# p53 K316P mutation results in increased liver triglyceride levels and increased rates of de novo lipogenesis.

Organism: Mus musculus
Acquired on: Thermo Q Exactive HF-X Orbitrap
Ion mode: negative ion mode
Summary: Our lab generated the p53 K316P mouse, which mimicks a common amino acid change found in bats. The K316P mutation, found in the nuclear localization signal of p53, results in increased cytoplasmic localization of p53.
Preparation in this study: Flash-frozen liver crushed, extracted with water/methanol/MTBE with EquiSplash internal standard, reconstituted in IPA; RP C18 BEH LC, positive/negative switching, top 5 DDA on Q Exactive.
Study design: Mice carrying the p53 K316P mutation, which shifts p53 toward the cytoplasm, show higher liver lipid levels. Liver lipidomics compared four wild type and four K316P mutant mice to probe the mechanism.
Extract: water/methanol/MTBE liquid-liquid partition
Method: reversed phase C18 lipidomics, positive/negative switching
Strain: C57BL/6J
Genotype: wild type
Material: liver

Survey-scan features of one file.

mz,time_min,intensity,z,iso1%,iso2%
827.6463,11.43,5.6e5,1,39,-
1526.2002,11.43,4.8e5,1,59,-
828.5282,11.43,3.7e5,-,-,-
850.6340,11.43,3.2e5,1,81,-
855.5485,11.43,2.9e5,-,-,-
1598.1420,11.43,2.7e5,-,-,-
304.9837,11.43,1.6e5,-,-,-
353.0041,11.43,1.3e5,-,-,-
626.5489,11.46,1.2e6,1,43,-
808.5859,11.46,1.0e6,-,-,-
866.6304,11.46,9.6e5,-,-,-
1574.1471,11.46,7.6e5,1,64,-
896.6366,11.46,6.4e5,-,-,-
906.5480,11.46,6.1e5,1,46,-
738.5981,11.46,5.8e5,-,-,-
1601.2479,11.46,5.1e5,-,-,-
760.5859,11.46,4.4e5,-,-,-
1543.1466,11.46,4.3e5,-,-,-
302.2201,11.46,2.9e5,-,-,-
943.6754,11.46,2.7e5,-,-,-
695.4660,11.46,2.4e5,-,-,-
1201.8403,11.46,2.4e5,-,-,-
830.5306,11.46,1.8e5,-,-,-
786.6030,11.48,1.4e6,1,37,-
1569.2352,11.48,1.4e6,1,97,51
1577.2429,11.48,1.3e6,1,86,72
677.5457,11.48,1.2e6,1,38,-
737.5972,11.48,7.2e5,-,-,-
1645.2245,11.48,3.0e5,-,-,-
723.5799,11.48,2.3e5,-,-,-
1091.7538,11.48,2.3e5,-,-,-
331.2646,11.48,2.2e5,-,-,-
218.7415,11.48,1.7e5,-,-,-
413.0041,11.48,1.7e5,-,-,-
223.0281,11.48,1.1e5,-,-,-
745.6231,11.50,1.3e6,1,55,-
797.6547,11.50,8.8e5,-,-,-
894.6617,11.50,5.2e5,-,-,-
979.6366,11.50,3.5e5,-,-,-
566.5524,11.50,3.0e5,-,-,-
879.5955,11.50,2.2e5,-,-,-
1173.8025,11.52,7.2e5,1,79,-
1544.2192,11.52,2.9e5,-,-,-
808.6260,11.55,1.1e6,-,-,-
820.5891,11.55,8.1e5,1,53,-
1553.2310,11.55,4.1e5,-,-,-
842.6732,11.55,3.4e5,-,-,-
1539.1851,11.55,2.6e5,1,112,-
1604.2518,11.55,2.5e5,-,-,-
259.0174,11.55,2.4e5,-,-,-
662.6100,11.55,2.0e5,-,-,-
732.5927,11.57,1.4e6,1,38,-
1590.2914,11.57,9.9e5,1,120,-
872.6406,11.57,9.7e5,1,50,51
782.6014,11.57,7.9e5,-,-,-
807.6165,11.57,7.6e5,-,-,-
1616.3108,11.57,5.9e5,1,113,51
712.5674,11.57,5.1e5,1,57,-
953.6210,11.57,4.9e5,-,-,-
812.6198,11.57,4.2e5,-,-,-
676.5908,11.57,3.8e5,-,-,-
1163.7800,11.57,3.5e5,-,-,-
1161.7358,11.57,3.4e5,-,-,-
1580.2482,11.57,3.2e5,-,-,-
666.6059,11.57,2.9e5,-,-,-
1200.8344,11.57,2.9e5,-,-,-
1684.2938,11.57,2.8e5,1,113,-
1135.7571,11.57,1.9e5,-,-,-
425.2583,11.57,1.9e5,-,-,-
358.9948,11.57,1.4e5,-,-,-
343.0001,11.57,1.4e5,-,-,-
624.5584,11.59,6.6e5,-,-,-
1193.7917,11.59,5.1e5,1,77,-
1178.7824,11.59,4.9e5,1,69,-
1132.7740,11.59,4.7e5,1,77,-
578.5538,11.59,3.6e5,-,-,-
1347.8132,11.59,3.2e5,-,-,-
865.5780,11.59,3.2e5,-,-,-
650.0518,11.59,2.6e5,-,-,-
341.1094,11.59,2.5e5,-,-,-
1595.2391,11.59,2.2e5,1,84,-
888.5662,11.59,2.1e5,-,-,-
455.0140,11.59,1.7e5,-,-,-
880.6032,11.59,1.4e5,-,-,-
281.0032,11.59,1.4e5,-,-,-
1187.7528,11.61,1.4e6,1,63,26
758.5733,11.61,1.3e6,1,44,-
872.6852,11.61,1.1e6,1,64,-
808.5856,11.61,9.6e5,1,53,19
872.5817,11.61,5.3e5,1,41,-
890.5909,11.61,4.1e5,-,-,-
1551.2207,11.61,4.1e5,1,94,-
870.6585,11.61,3.8e5,-,-,-
842.5928,11.61,3.5e5,-,-,-
726.5612,11.61,2.9e5,-,-,-
1209.7324,11.61,2.0e5,-,-,-
833.5167,11.61,2.0e5,-,-,-
700.5015,11.61,1.6e5,-,-,-
845.0761,11.61,1.5e5,-,-,-
365.0041,11.61,1.5e5,-,-,-
332.9978,11.61,1.5e5,-,-,-
614.5298,11.61,1.3e5,-,-,-
697.4826,11.61,1.3e5,-,-,-
374.9883,11.61,1.2e5,-,-,-
249.9784,11.61,1.0e5,-,-,-
840.6600,11.64,6.7e5,1,55,-
339.2003,11.64,6.7e5,1,31,-
794.6531,11.64,6.0e5,1,55,-
1106.7583,11.64,5.8e5,-,-,-
914.5506,11.64,5.6e5,1,54,-
863.6571,11.64,4.9e5,1,85,-
381.2322,11.64,3.1e5,-,-,-
837.5410,11.64,3.0e5,-,-,-
441.2534,11.64,3.0e5,-,-,-
763.6105,11.64,2.6e5,-,-,-
787.6366,11.64,2.5e5,-,-,-
856.5135,11.64,1.8e5,-,-,-
283.2649,11.64,1.6e5,-,-,-
293.1798,11.66,1.4e6,1,15,-
325.1848,11.66,1.0e6,-,-,-
309.1747,11.66,9.5e5,1,14,83
527.4477,11.66,7.3e5,1,38,-
353.2009,11.66,6.6e5,-,-,-
1213.7672,11.66,5.1e5,1,78,48
1152.7645,11.66,4.6e5,-,-,-
788.6163,11.66,3.5e5,1,59,-
337.2059,11.66,3.2e5,-,-,-
982.5394,11.66,2.8e5,-,-,-
421.2273,11.66,2.4e5,-,-,-
485.2797,11.66,2.2e5,-,-,-
675.6674,11.66,2.0e5,-,-,-
469.2846,11.66,1.8e5,-,-,-
867.5966,11.66,1.8e5,-,-,-
702.5825,11.66,1.7e5,-,-,-
464.9982,11.66,1.3e5,-,-,-
279.1640,11.66,1.2e5,-,-,-
702.5466,11.68,1.1e6,-,-,-
796.5489,11.68,9.3e5,-,-,-
837.6432,11.68,7.4e5,1,77,34
397.2271,11.68,4.4e5,-,-,-
876.6497,11.68,4.1e5,-,-,-
832.5127,11.68,2.8e5,-,-,-
750.5831,11.68,2.2e5,-,-,-
1496.9233,11.70,5.1e5,-,-,-
654.6057,11.70,4.7e5,-,-,-
848.6182,11.70,2.7e5,-,-,-
893.0436,11.70,1.8e5,-,-,-
1665.9605,11.70,1.6e5,-,-,-
248.9960,11.70,1.4e5,-,-,-
850.6413,11.75,1.1e6,-,-,-
993.6512,11.77,1.0e6,-,-,-
1077.8268,11.77,7.9e5,-,-,-
1003.6040,11.77,7.2e5,-,-,-
849.6526,11.79,1.2e6,-,-,-
901.7022,11.79,9.8e5,-,-,-
863.5293,11.79,6.0e5,-,-,-
726.5828,11.82,9.2e5,-,-,-
1635.3104,11.84,1.1e6,1,73,-
826.6351,11.86,1.4e6,-,-,-
976.5842,11.86,1.0e6,-,-,-
1609.2813,11.88,1.4e6,1,96,86
680.6208,11.88,1.2e6,1,63,-
1585.2630,11.88,8.3e5,1,126,-
1553.2039,11.88,7.1e5,-,-,-
769.6240,11.90,1.1e6,-,-,-
967.6353,11.92,9.6e5,-,-,-
732.5775,11.92,8.7e5,-,-,-
856.6258,11.92,8.1e5,-,-,-
230.0126,11.92,7.7e5,-,-,-
790.5410,11.92,7.5e5,-,-,-
681.5805,11.92,7.3e5,-,-,-
840.5764,11.92,6.7e5,1,67,-
889.6196,11.92,5.7e5,-,-,-
922.6613,11.95,1.3e6,-,-,-
321.2108,11.95,2.1e5,-,-,-
803.5659,11.97,5.1e5,-,-,-
912.6728,11.97,4.4e5,-,-,-
844.0675,11.97,3.2e5,-,-,-
341.1092,11.97,2.7e5,-,-,-
795.5752,11.97,2.3e5,-,-,-
1615.3230,11.99,1.3e6,1,102,-
743.6092,11.99,9.2e5,-,-,-
927.5760,11.99,7.0e5,-,-,-
1000.7395,11.99,6.0e5,-,-,-
743.5440,11.99,4.6e5,-,-,-
835.5334,11.99,4.6e5,1,39,-
924.6709,11.99,3.8e5,-,-,-
923.5819,11.99,2.6e5,-,-,-
765.6266,12.01,5.7e5,-,-,-
671.4672,12.01,3.7e5,-,-,-
838.5604,12.01,3.6e5,-,-,-
1700.3203,12.01,3.1e5,1,104,-
1665.9568,12.01,3.1e5,-,-,-
540.0897,12.01,2.9e5,-,-,-
723.4982,12.01,2.7e5,-,-,-
1091.7547,12.01,2.6e5,-,-,-
851.5646,12.01,2.4e5,-,-,-
341.0040,12.01,1.7e5,-,-,-
855.5983,12.04,4.2e5,-,-,-
266.1516,12.04,2.9e5,-,-,-
893.0421,12.04,2.3e5,-,-,-
337.2058,12.04,2.0e5,-,-,-
710.6316,12.06,1.4e6,1,42,-
700.6027,12.06,3.6e5,-,-,-
223.0282,12.06,3.2e5,-,-,-
627.5613,12.08,6.1e5,-,-,-
640.5901,12.08,6.1e5,-,-,-
1702.3364,12.08,3.4e5,-,-,-
314.9874,12.08,1.5e5,-,-,-
1175.8166,12.10,1.1e6,1,61,-
591.5841,12.10,8.9e5,-,-,-
1632.3406,12.10,8.6e5,1,103,-
1679.3827,12.10,6.5e5,-,-,-
746.5938,12.10,3.5e5,-,-,-
1200.8354,12.10,3.0e5,-,-,-
815.6682,12.10,3.0e5,-,-,-
525.0176,12.10,2.0e5,-,-,-
455.0138,12.10,1.8e5,-,-,-
332.9979,12.10,1.6e5,-,-,-
401.0043,12.10,1.5e5,-,-,-
307.0000,12.10,1.5e5,-,-,-
808.6229,12.12,1.1e6,1,44,-
1782.3286,12.12,1.0e6,1,101,51
846.1215,12.12,9.7e5,-,-,-
832.6229,12.12,9.2e5,1,45,-
694.6369,12.12,8.3e5,1,48,-
1636.3293,12.12,8.0e5,1,121,97
889.7035,12.12,6.0e5,1,88,-
302.2188,12.12,5.7e5,-,-,-
1659.3553,12.12,4.8e5,1,79,-
1664.3481,12.12,4.6e5,-,-,-
900.6643,12.12,4.2e5,-,-,-
1732.3293,12.12,4.2e5,-,-,-
1706.3122,12.12,4.0e5,-,-,-
714.5818,12.12,4.0e5,-,-,-
929.6374,12.12,3.9e5,1,93,-
897.6866,12.12,3.8e5,-,-,-
674.5865,12.12,3.2e5,1,53,-
740.5970,12.12,3.1e5,-,-,-
752.6037,12.12,3.0e5,-,-,-
1093.8572,12.12,2.7e5,-,-,-
711.5369,12.12,2.5e5,-,-,-
959.6564,12.12,2.5e5,-,-,-
1125.8635,12.12,2.3e5,-,-,-
806.4982,12.12,2.1e5,-,-,-
452.0368,12.12,1.7e5,-,-,-
499.0204,12.12,1.7e5,-,-,-
324.9905,12.12,1.7e5,-,-,-
730.6153,12.12,1.6e5,-,-,-
469.0293,12.12,1.4e5,-,-,-
375.0064,12.12,1.3e5,-,-,-
981.6522,12.15,1.4e6,1,67,21
1065.8257,12.15,9.4e5,1,49,-
787.6079,12.15,7.6e5,1,41,-
990.6002,12.15,7.4e5,1,90,-
903.6351,12.15,7.0e5,-,-,-
218.7389,12.15,4.8e5,-,-,-
1851.3163,12.15,4.7e5,-,-,-
813.6729,12.15,4.6e5,-,-,-
905.6361,12.15,2.8e5,-,-,-
1567.2174,12.15,2.4e5,1,122,-
433.0109,12.15,2.1e5,-,-,-
1049.6391,12.17,4.4e5,1,60,-
720.5774,12.17,4.3e5,-,-,-
1027.7592,12.17,3.9e5,-,-,-
1180.7957,12.17,3.1e5,-,-,-
828.5758,12.17,2.2e5,-,-,-
856.6065,12.17,1.8e5,-,-,-
740.5232,12.17,1.5e5,-,-,-
668.5769,12.19,9.2e5,-,-,-
669.5807,12.19,8.4e5,1,42,-
971.6217,12.19,2.6e5,-,-,-
1195.7805,12.19,2.4e5,-,-,-
851.5650,12.19,2.2e5,-,-,-
805.5804,12.19,2.0e5,-,-,-
392.9979,12.19,1.5e5,-,-,-
717.7148,12.19,1.4e5,-,-,-
463.0013,12.19,1.1e5,-,-,-
756.5926,12.21,1.4e6,1,48,-
874.7010,12.21,1.3e6,-,-,-
864.6714,12.21,6.8e5,1,41,-
832.5132,12.21,2.2e5,1,74,-
316.9839,12.21,1.5e5,-,-,-
440.9988,12.21,1.3e5,-,-,-
435.0070,12.21,1.1e5,-,-,-
834.5301,12.24,7.6e5,-,-,-
874.6366,12.24,4.0e5,-,-,-
730.5777,12.24,3.7e5,-,-,-
863.5127,12.24,3.7e5,-,-,-
1007.7340,12.24,3.3e5,-,-,-
669.6244,12.24,2.3e5,-,-,-
1665.9560,12.24,2.1e5,-,-,-
636.5949,12.24,2.0e5,-,-,-
312.1726,12.24,1.2e5,-,-,-
956.6607,12.24,1.2e5,-,-,-
340.2036,12.24,1.0e5,-,-,-
910.6618,12.26,1.1e6,1,61,-
634.6160,12.26,5.9e5,-,-,-
878.6642,12.26,5.2e5,-,-,-
941.5919,12.26,2.3e5,-,-,-
757.6272,12.26,1.8e5,-,-,-
1165.7676,12.26,1.6e5,-,-,-
294.1829,12.26,1.4e5,-,-,-
242.9865,12.26,1.2e5,-,-,-
405.0171,12.26,1.1e5,-,-,-
758.6068,12.28,1.2e6,1,44,-
809.6271,12.28,4.9e5,1,74,-
682.6369,12.28,3.8e5,-,-,-
1660.3684,12.28,3.5e5,-,-,-
291.9876,12.28,3.3e5,-,-,-
803.6382,12.28,2.3e5,-,-,-
1134.7526,12.28,2.3e5,-,-,-
1365.9749,12.28,2.3e5,-,-,-
836.5406,12.28,1.9e5,-,-,-
358.9947,12.28,1.6e5,-,-,-
312.9918,12.28,1.3e5,-,-,-
403.0014,12.28,1.2e5,-,-,-
298.9938,12.28,1.2e5,-,-,-
471.0076,12.28,1.1e5,-,-,-
465.0171,12.28,1.1e5,-,-,-
1463.9610,12.30,8.1e5,1,87,78
972.7394,12.30,6.7e5,1,79,-
782.6097,12.30,3.7e5,-,-,-
1171.7812,12.30,3.4e5,-,-,-
844.6092,12.30,2.2e5,-,-,-
672.4707,12.30,1.6e5,-,-,-
863.6047,12.30,1.5e5,-,-,-
348.9911,12.30,1.3e5,-,-,-
788.6752,12.33,9.7e5,-,-,-
825.6873,12.33,8.5e5,-,-,-
891.7209,12.33,6.2e5,1,41,-
1063.6563,12.33,4.8e5,-,-,-
732.5924,12.33,3.3e5,-,-,-
684.5940,12.35,1.5e6,1,51,-
709.6122,12.35,1.1e6,-,-,-
996.6707,12.35,1.1e6,-,-,-
736.6484,12.37,1.3e6,-,-,-
652.6264,12.37,1.3e6,-,-,-
791.5409,12.37,1.3e6,1,45,-
1052.7714,12.37,1.0e6,-,-,-
1079.8432,12.37,9.8e5,1,64,-
868.6227,12.37,7.8e5,-,-,-
1692.3796,12.37,6.7e5,-,-,-
854.6667,12.37,6.5e5,-,-,-
1730.3790,12.37,4.7e5,-,-,-
653.6293,12.39,9.2e5,-,-,-
698.6325,12.39,9.2e5,-,-,-
1759.3522,12.39,7.8e5,-,-,-
1004.6178,12.39,7.8e5,1,87,-
754.6148,12.39,6.4e5,-,-,-
943.6542,12.39,6.3e5,-,-,-
728.5987,12.39,5.6e5,-,-,-
872.6867,12.39,5.3e5,-,-,-
909.0378,12.39,4.2e5,-,-,-
708.6528,12.42,1.3e6,1,38,-
1810.3602,12.42,1.2e6,1,122,60
218.7365,12.42,1.1e6,-,-,-
795.6296,12.42,1.1e6,-,-,-
859.2540,12.42,1.0e6,-,-,-
850.6301,12.42,1.0e6,-,-,-
903.7181,12.42,8.1e5,-,-,-
944.6620,12.42,7.2e5,-,-,-
1732.3491,12.42,4.9e5,-,-,-
797.6565,12.42,3.7e5,-,-,-
765.5227,12.44,1.3e6,-,-,-
572.5782,12.44,9.0e5,-,-,-
711.6347,12.44,7.0e5,-,-,-
842.6081,12.46,1.1e6,-,-,-
917.6515,12.46,8.9e5,-,-,-
679.9828,12.46,7.2e5,-,-,-
1063.6560,12.46,5.7e5,-,-,-
649.0453,12.46,3.8e5,-,-,-
1799.1178,12.48,8.3e5,-,-,-
303.0270,12.48,3.4e5,-,-,-
699.4984,12.48,1.8e5,-,-,-
1672.3877,12.50,8.9e5,1,53,-
955.6074,12.50,4.9e5,-,-,-
826.6358,12.53,7.1e5,1,59,-
900.7148,12.53,4.6e5,1,85,-
862.6248,12.53,3.9e5,-,-,-
1688.3990,12.53,2.8e5,1,72,-
1076.8401,12.53,2.3e5,-,-,-
1200.8340,12.53,2.2e5,-,-,-
451.0012,12.53,1.3e5,-,-,-
649.6349,12.55,1.1e6,-,-,-
1220.8491,12.55,7.8e5,1,80,-
832.6653,12.55,4.7e5,-,-,-
1004.7698,12.55,4.6e5,1,64,-
755.4945,12.55,2.2e5,-,-,-
1135.7562,12.55,1.6e5,-,-,-
674.4856,12.55,1.5e5,-,-,-
832.6057,12.55,1.3e5,-,-,-
551.0341,12.55,1.1e5,-,-,-
415.0010,12.55,1.1e5,-,-,-
281.0034,12.55,1.0e5,-,-,-
247.0000,12.55,1.0e5,-,-,-
685.6136,12.57,1.0e6,-,-,-
686.6091,12.57,7.4e5,-,-,-
986.7604,12.57,6.6e5,1,59,-
790.5413,12.57,4.8e5,-,-,-
